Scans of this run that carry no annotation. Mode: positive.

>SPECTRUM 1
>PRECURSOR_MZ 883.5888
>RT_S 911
m/z (Th), RA
407.2733, 100
429.2660, 79
424.3134, 69
831.5751, 65
389.2670, 55
372.2567, 49
463.2914, 37
832.5687, 36
478.1732, 35
479.2814, 33
371.2406, 31
546.1802, 29
408.3026, 27
353.2505, 26
465.3254, 25
480.2944, 25
427.2539, 22
481.2550, 22
382.1109, 22
519.2170, 22
547.7916, 20
285.1772, 20
455.1608, 20
833.5384, 20
416.1878, 19
427.4908, 19
445.4409, 19
328.1169, 19
354.2371, 18
525.8545, 18
624.3057, 18
745.5035, 18
426.3231, 17
446.3008, 17
447.2593, 17
507.3575, 17

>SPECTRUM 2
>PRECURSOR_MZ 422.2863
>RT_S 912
m/z (Th), RA
353.2494, 100
371.2560, 55
389.2661, 42
369.2428, 38
335.2380, 14
387.2516, 12
354.2552, 10
407.2731, 9
307.2441, 9
351.2383, 8
390.2697, 8
370.2492, 7
105.0697, 7
271.1682, 6
333.2151, 5
325.2479, 4
336.2376, 4
297.1917, 4
388.2472, 4
119.0850, 4
91.0499, 3
372.2810, 3
95.0827, 3
131.0781, 2
109.0964, 2
406.1528, 2
318.2135, 2
108.0788, 2
155.0858, 2

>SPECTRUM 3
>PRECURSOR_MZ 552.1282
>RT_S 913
m/z (Th), RA
534.1238, 100
552.1360, 90
535.1051, 75
549.3556, 50
488.1226, 41
550.3698, 33
107.0765, 30
408.2699, 24
492.3351, 18
130.0626, 16
415.2141, 16
367.1655, 16
519.1801, 16
286.1445, 15
322.1768, 15
535.2838, 15
272.1790, 15
296.0580, 15
388.1668, 14
537.1951, 14
261.1436, 14
91.0485, 13
337.0941, 13
357.1386, 13
384.2455, 13
103.0520, 13
307.1145, 13
311.1259, 13
378.1539, 13
416.2751, 13
109.0997, 13
277.1711, 13
407.2679, 13
460.3083, 13
263.1316, 12
363.2065, 12

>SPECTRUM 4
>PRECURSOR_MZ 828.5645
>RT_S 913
m/z (Th), RA
424.3044, 100
407.2813, 97
423.3029, 78
353.2433, 76
422.2888, 23
408.2860, 23
371.2566, 22
389.2663, 19
354.2458, 18
425.3224, 15
335.2246, 13
427.2388, 13
325.2415, 13
390.2657, 10
369.2312, 10
425.1830, 9
370.2406, 8
299.2633, 6
814.5628, 6
409.2644, 6
336.2440, 6
372.2662, 6
412.3009, 6
555.2988, 5
307.2501, 5
479.3038, 4
490.2595, 4
455.8201, 4
813.5544, 4
423.1451, 4
428.0388, 4
437.2932, 4
261.1215, 4
281.1942, 4
333.2175, 4
95.0502, 4

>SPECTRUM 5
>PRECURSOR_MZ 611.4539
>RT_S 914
m/z (Th), RA
611.4467, 100
608.4230, 21
609.4094, 18
609.2538, 8
299.1374, 4
420.1437, 4
331.2016, 4
390.2150, 4
593.3320, 3
371.2416, 3
438.1393, 3
311.1215, 3
301.0877, 3
339.1510, 3
366.1381, 3
516.1964, 3
594.3309, 3
347.1326, 3
529.3458, 3
270.0894, 3
482.2359, 3
609.6132, 3
377.1546, 3
299.0399, 3
337.0592, 3
438.0255, 3
596.2243, 3
318.0817, 3
325.3071, 3
385.2079, 3
546.1991, 3
415.1299, 3
556.1313, 3
583.0601, 3
270.0154, 3
432.8298, 3

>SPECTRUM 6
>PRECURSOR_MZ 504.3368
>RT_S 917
m/z (Th), RA
502.2858, 100
132.0801, 54
118.0662, 49
305.2388, 46
502.1498, 43
325.1206, 33
117.0613, 33
449.2283, 31
431.3183, 30
367.2067, 29
448.3238, 29
440.3007, 26
119.0855, 26
348.1733, 25
398.2494, 25
483.3300, 25
297.1159, 24
314.0653, 24
130.0656, 22
175.1235, 22
329.1601, 22
351.2276, 22
336.2365, 21
142.0713, 21
145.1025, 21
278.1695, 21
273.1110, 21
341.2309, 21
487.2697, 21
281.0348, 20
451.2884, 20
370.1680, 20
489.3295, 20
283.2240, 19
353.2557, 19
291.1814, 19

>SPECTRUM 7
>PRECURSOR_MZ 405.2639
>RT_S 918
m/z (Th), RA
369.2352, 100
353.2447, 75
351.2249, 60
371.2521, 55
323.2248, 36
389.2533, 31
403.1831, 30
335.2445, 29
110.0581, 28
387.2400, 25
372.1790, 24
388.2305, 23
389.0979, 22
325.2454, 18
173.0877, 17
324.2565, 17
361.2590, 17
309.2209, 17
311.1890, 17
343.1237, 16
354.2502, 16
373.3112, 16
276.1174, 16
259.1747, 15
262.1000, 15
333.2333, 15
307.2382, 15
327.0805, 15
125.0198, 15
327.2371, 15
109.0589, 14
376.2015, 14
288.0792, 14
268.2172, 13
360.1576, 13
105.0711, 13

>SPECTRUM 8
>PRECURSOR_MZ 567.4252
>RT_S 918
m/z (Th), RA
477.3628, 100
565.2630, 100
301.0444, 94
513.3824, 94
429.2563, 73
427.3152, 70
388.1207, 68
451.2332, 62
500.7539, 62
377.1386, 61
385.3065, 59
514.3805, 59
531.4111, 59
562.3196, 57
145.0676, 56
263.1071, 56
282.0937, 53
357.1686, 53
432.2633, 53
437.2612, 53
329.9262, 52
329.1266, 51
405.2648, 51
547.1160, 50
266.0714, 49
494.3082, 49
356.0464, 48
475.2953, 48
251.1231, 47
105.0685, 46
349.0822, 46
515.3323, 45
523.1168, 45
256.0685, 44
313.1611, 44
345.0259, 44

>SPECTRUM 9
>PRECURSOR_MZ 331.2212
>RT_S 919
m/z (Th), RA
278.2057, 100
105.0693, 96
277.2215, 85
107.0855, 79
301.1669, 77
227.7917, 65
311.1766, 60
146.0599, 54
329.2047, 54
316.1960, 52
273.2107, 51
285.0771, 51
94.0710, 49
129.0854, 48
95.0852, 46
141.0734, 45
276.1360, 45
265.1495, 43
285.1638, 41
286.1331, 41
294.2512, 41
298.2613, 41
91.0485, 38
131.0878, 38
119.0815, 35
269.2655, 35
315.1289, 35
93.0673, 32
199.1715, 31
298.1396, 31
312.2324, 31
279.2503, 29
295.1667, 28
316.0817, 28
283.1464, 26
280.0865, 22

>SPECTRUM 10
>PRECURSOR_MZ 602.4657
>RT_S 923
m/z (Th), RA
531.4049, 100
495.3798, 79
513.3939, 62
514.3963, 38
496.3876, 18
477.3688, 17
532.4019, 15
107.0827, 14
445.3260, 12
105.0663, 11
99.0676, 10
331.2117, 9
478.3787, 9
385.2944, 8
600.3547, 8
343.2677, 8
353.1893, 8
125.0889, 7
119.0812, 7
380.3232, 7
272.1951, 7
325.2408, 7
93.0704, 7
446.3325, 7
548.3304, 7
409.3104, 6
289.1350, 6
292.1612, 6
410.3205, 6
357.2493, 6
439.1564, 6
370.1894, 6
583.3530, 6
97.0560, 6
344.2665, 6
409.2217, 6

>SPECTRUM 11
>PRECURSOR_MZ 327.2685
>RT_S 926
m/z (Th), RA
275.2014, 100
280.1391, 71
262.1024, 67
105.0695, 62
310.2266, 59
121.0938, 46
133.0579, 46
90.9452, 44
107.0871, 43
144.0934, 43
325.2025, 41
201.1528, 40
281.0905, 39
309.2492, 37
111.0290, 35
111.1026, 35
271.2203, 35
285.1534, 35
312.1774, 35
117.0732, 33
103.0451, 33
95.0770, 32
255.1789, 31
294.1621, 31
296.0339, 31
276.1988, 30
295.1888, 30
143.0664, 29
119.0819, 28
259.0802, 27
279.9904, 24
293.2094, 24
185.0668, 22
291.1947, 22
314.1256, 22
261.2064, 20

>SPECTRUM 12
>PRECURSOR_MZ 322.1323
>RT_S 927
m/z (Th), RA
262.1097, 100
322.1321, 45
263.1089, 24
264.1160, 11
245.0920, 5
309.0763, 5
106.0333, 4
148.0605, 4
123.0617, 4
280.1143, 3
196.0659, 3
293.1380, 3
305.2009, 3
118.0628, 2
259.1746, 2
119.0558, 2
152.0275, 2
277.1464, 2
110.0594, 2

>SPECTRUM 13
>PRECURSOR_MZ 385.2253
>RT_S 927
m/z (Th), RA
370.2037, 100
371.2046, 51
385.2271, 46
354.1742, 28
369.1974, 15
353.1678, 15
355.1786, 14
338.1751, 12
340.1694, 11
339.1798, 8
337.1725, 7
372.2107, 6
341.1842, 6
311.1511, 4
327.1693, 4
325.1643, 4
356.1833, 4
312.1657, 3
326.1764, 2

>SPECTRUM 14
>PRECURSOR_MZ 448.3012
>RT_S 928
m/z (Th), RA
433.3265, 100
430.2908, 46
379.2912, 41
109.0963, 38
415.3241, 37
397.2998, 34
446.2582, 17
361.2646, 15
105.0688, 15
429.3036, 15
431.2785, 14
355.2898, 13
313.2152, 12
413.2947, 12
337.2608, 11
411.2951, 10
412.3159, 9
319.2513, 9
392.1935, 9
377.3035, 9
357.2383, 8
273.1182, 8
107.0825, 8
296.1495, 8
399.2906, 8
433.5038, 8
338.3085, 7
287.2263, 7
389.1933, 6
401.3246, 6
432.3084, 6
349.1370, 6
381.2755, 6
269.1899, 6
110.0695, 6
299.0969, 6

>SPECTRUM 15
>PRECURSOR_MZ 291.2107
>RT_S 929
m/z (Th), RA
289.2788, 100
105.0684, 99
108.0755, 84
113.0052, 66
288.1057, 66
262.1563, 64
229.0237, 62
99.0387, 59
134.0175, 56
141.0678, 53
272.2178, 53
126.0529, 45
263.0521, 45
95.0765, 44
276.1729, 37
256.1317, 36
265.2150, 36
288.7716, 36
147.1380, 26
289.1629, 26
272.0741, 22
156.0629, 21
273.1813, 21
278.1634, 19

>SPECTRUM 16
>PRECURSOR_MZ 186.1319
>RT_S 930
m/z (Th), RA
115.0530, 100
117.0580, 53
130.0646, 50
143.0725, 25
116.0594, 24
128.0585, 23
145.0860, 21
129.0643, 19
144.0800, 17
131.0772, 17
103.0519, 15
156.0845, 15
118.0623, 15
158.0963, 12
104.0507, 10
91.0503, 9
142.0655, 9
102.0455, 8
89.0294, 7
132.0647, 5
126.0425, 5
90.0420, 5
140.0487, 4
171.0977, 4
141.0709, 4
155.0637, 4
159.0929, 4
106.0614, 3
154.0564, 3
157.0851, 3
167.0702, 3
170.1003, 2
173.0808, 2
168.0920, 2

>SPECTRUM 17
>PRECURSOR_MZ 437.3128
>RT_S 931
m/z (Th), RA
419.3131, 100
365.2820, 27
401.3044, 25
420.3169, 23
383.2887, 20
347.2668, 12
421.3133, 6
109.0968, 6
384.3006, 5
402.3143, 5
107.0800, 5
335.2721, 5
131.0823, 3
353.2880, 3
95.0855, 3
348.2637, 3
435.2046, 3
417.2907, 3
391.2186, 3
435.1127, 3
325.2586, 3
311.2240, 3
307.2457, 3
157.0995, 2
323.2723, 2
267.1664, 2
418.2881, 2
283.1916, 2
269.1908, 2
331.2502, 2
263.1715, 2
366.2882, 2
403.2817, 2
337.2890, 2
367.2914, 2
299.2360, 2

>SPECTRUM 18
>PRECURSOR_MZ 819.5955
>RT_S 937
m/z (Th), RA
421.2910, 100
422.2942, 61
423.2950, 11

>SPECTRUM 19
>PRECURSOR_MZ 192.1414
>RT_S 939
m/z (Th), RA
119.0486, 100
91.0497, 48
120.0520, 11
100.0738, 4
92.0536, 2

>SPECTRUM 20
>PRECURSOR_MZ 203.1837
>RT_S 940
m/z (Th), RA
105.0675, 100
95.0827, 68
107.0862, 66
103.0472, 58
109.1011, 54
93.0650, 53
119.0812, 52
121.0999, 41
91.0464, 31
117.0646, 31
106.0718, 25
92.0513, 22
147.1152, 22
115.0543, 18
128.0655, 15
143.0649, 14
96.0905, 14
146.0544, 12
98.0870, 12
134.1303, 12
161.1330, 12
118.0702, 9
184.1045, 9
175.1440, 9
129.0734, 9
135.1258, 7
123.1589, 7
185.0871, 7
119.9944, 5
94.1004, 5
104.9885, 5
104.0555, 5
177.9393, 5
114.0446, 4
90.9937, 4

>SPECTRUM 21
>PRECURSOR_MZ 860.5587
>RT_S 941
m/z (Th), RA
421.2864, 100
465.3191, 51
412.2925, 35
506.3121, 29
437.2643, 27
150.0545, 26
342.1127, 26
474.2065, 26
459.2012, 23
454.2292, 23
351.0783, 22
675.0826, 22
449.3113, 22
466.3824, 22
95.0699, 21
481.1738, 20
411.1369, 20
299.3457, 19
692.2873, 19
464.1635, 19
477.3972, 19
424.2919, 18
263.1222, 17
284.1049, 17
363.2845, 17
371.2412, 17
468.1505, 17
529.1005, 17
376.2437, 17
425.2664, 17
700.5078, 17
298.1075, 16
580.1523, 16
730.0554, 16
764.3793, 16
827.5819, 16

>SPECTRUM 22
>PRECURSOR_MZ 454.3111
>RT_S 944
m/z (Th), RA
454.3080, 100
452.2626, 34
385.3167, 22
392.2833, 17
403.2350, 16
403.3427, 15
293.1695, 14
329.2534, 13
423.0730, 13
231.0937, 13
294.1168, 13
110.1200, 12
313.1162, 12
132.0760, 11
321.2252, 11
420.2279, 11
384.2934, 11
95.0813, 11
265.0668, 11
355.2323, 11
398.1755, 11
299.1573, 11
354.2292, 11
394.1953, 11
129.0777, 10
277.1210, 10
303.0780, 10
327.6947, 10
413.0922, 10
315.2350, 10
340.2075, 10
410.2186, 10
132.9471, 9
300.0934, 9
320.2001, 9
361.1424, 9

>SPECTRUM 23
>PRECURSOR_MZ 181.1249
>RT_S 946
m/z (Th), RA
107.0778, 100
105.0682, 54
91.0536, 25
95.0843, 24
97.0584, 23
97.9699, 23
121.1077, 19
135.1098, 19
140.0731, 19
103.0451, 18
125.0480, 18
123.0750, 17
136.1132, 17
147.0869, 15
112.0454, 13
146.0481, 13
92.9833, 6
120.1376, 6
104.0730, 6

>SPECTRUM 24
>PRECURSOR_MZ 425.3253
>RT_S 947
m/z (Th), RA
371.2552, 100
353.2499, 57
354.2499, 21
389.2637, 20
105.0661, 11
423.2615, 9
355.2470, 8
372.2632, 7
335.2343, 7
336.2281, 6
131.0817, 6
423.1641, 6
364.2579, 6
308.1432, 5
359.2733, 5
296.1311, 5
257.1430, 5
390.2841, 5
321.2133, 5
268.0937, 4
391.3016, 4
288.1107, 4
408.2331, 4
361.2369, 4
409.2650, 4
121.1010, 3
355.1066, 3
129.0696, 3
325.1375, 3
378.2756, 3
340.1775, 3
345.2139, 3
294.1944, 3
269.1671, 3
275.1933, 3
233.7659, 3

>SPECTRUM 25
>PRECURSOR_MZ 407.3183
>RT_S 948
m/z (Th), RA
371.2532, 100
353.2548, 47
390.2623, 46
105.0667, 44
95.0852, 44
330.2497, 41
390.3711, 40
372.2738, 40
390.1089, 36
391.2374, 35
128.0403, 33
362.1620, 33
325.6706, 33
354.2615, 32
343.1461, 31
405.2528, 31
295.2186, 31
328.1942, 31
389.2990, 30
404.1971, 30
93.0587, 28
282.1429, 28
405.0440, 28
91.0463, 27
96.0857, 27
107.1028, 27
293.2033, 27
349.1851, 26
351.2365, 26
392.1566, 26
301.1341, 25
377.0886, 25
279.0641, 25
325.1736, 25
387.2620, 25
341.2849, 24

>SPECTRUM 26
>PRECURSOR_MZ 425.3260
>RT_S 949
m/z (Th), RA
371.2591, 100
353.2498, 88
354.2503, 33
389.2639, 32
372.2560, 29
390.2600, 15
335.2359, 10
373.2597, 8
105.0643, 8
355.2395, 5
107.0805, 5
423.1848, 4
119.0764, 4
311.1950, 3
407.3054, 3
405.2338, 3
95.0793, 3
295.1251, 3
336.2195, 3
343.2081, 3
145.1033, 3
317.2210, 3
352.9277, 3
354.3922, 3
129.0661, 2
398.3134, 2
312.1994, 2
91.0505, 2
130.0435, 2
291.2063, 2
224.8223, 2
295.2065, 2
282.1011, 2
323.2085, 2

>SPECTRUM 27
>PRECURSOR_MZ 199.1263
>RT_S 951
m/z (Th), RA
128.0600, 100
121.0746, 99
115.0533, 78
107.0568, 72
91.0523, 62
139.0839, 39
108.0655, 33
122.0795, 30
117.0689, 18
130.0651, 16
105.0681, 15
127.0443, 13
199.1260, 13
129.0761, 12
116.0680, 11
96.0708, 9
146.0723, 9
156.0466, 9
155.0558, 9
126.0401, 8
102.0379, 7
103.0564, 7
182.0845, 7
95.0557, 7
142.0733, 6
183.0947, 6
97.0676, 6
141.0689, 5
109.9155, 5
92.0589, 5
96.9207, 4
107.1440, 4
109.0430, 4
106.0413, 3
159.9396, 3
114.9796, 3

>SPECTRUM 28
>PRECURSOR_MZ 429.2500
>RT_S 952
m/z (Th), RA
429.2522, 100
371.2096, 29
356.1858, 19
355.1780, 14
372.2038, 10
357.1850, 6
413.3054, 5
411.2791, 4
339.1847, 4
341.1772, 4
427.2428, 3
269.1471, 3
95.0782, 2
354.1971, 2
107.0857, 2
414.3175, 2
325.1552, 2
369.1934, 2
397.1819, 2
399.1897, 2
340.1952, 2
327.1660, 2
412.3428, 2
287.0637, 2
331.0787, 2
127.1072, 1
326.2512, 1
399.3086, 1
281.0468, 1
322.1274, 1
365.0507, 1
123.1181, 1
393.2088, 1
403.8151, 1
313.1396, 1
260.0832, 1

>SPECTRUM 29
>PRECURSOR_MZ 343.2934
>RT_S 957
m/z (Th), RA
240.2241, 100
95.0824, 44
109.0963, 40
296.1345, 24
94.0688, 22
309.2056, 21
280.1292, 20
325.1061, 20
283.1404, 18
301.2124, 17
326.1610, 17
105.0369, 16
109.0330, 16
104.0781, 16
267.1982, 15
271.1068, 15
96.0783, 15
291.1837, 15
327.0872, 15
130.0549, 14
269.1064, 14
285.1447, 14
303.0294, 14
325.2588, 14
270.2103, 13
300.1676, 13
308.1519, 13
330.1456, 13
160.9869, 12
310.2021, 12
241.2329, 12
328.1175, 12
289.1300, 12
327.1628, 12
323.1725, 11
259.1230, 11

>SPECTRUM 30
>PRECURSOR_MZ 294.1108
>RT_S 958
m/z (Th), RA
276.1601, 100
130.0591, 66
128.0482, 52
103.0500, 48
278.1931, 44
91.0560, 33
92.0504, 28
279.1187, 26
292.2141, 26
281.1068, 25
143.0681, 24
273.1114, 24
93.0746, 24
96.0876, 24
283.1878, 24
118.0357, 22
274.1516, 22
275.1721, 21
129.0511, 20
136.0706, 20
265.1802, 19
121.0588, 19
280.2049, 18
95.0742, 17
285.1274, 16
283.9298, 15
291.0428, 9

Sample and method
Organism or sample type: Bacteria (unidentified marine isolate)
Acquired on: micrOTOF-Q II
Study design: Marine bacteria isolates were grown in A1 liquid medium and extracted with ethyl acetate for molecular networking. Isolates are annotated with insecticidal and cytotoxic activity and origin.
Medium: A1 liquid medium
Insecticidal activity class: C
Method: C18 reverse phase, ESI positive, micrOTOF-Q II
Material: bacterial culture extract
Extract: ethyl acetate
Dataset: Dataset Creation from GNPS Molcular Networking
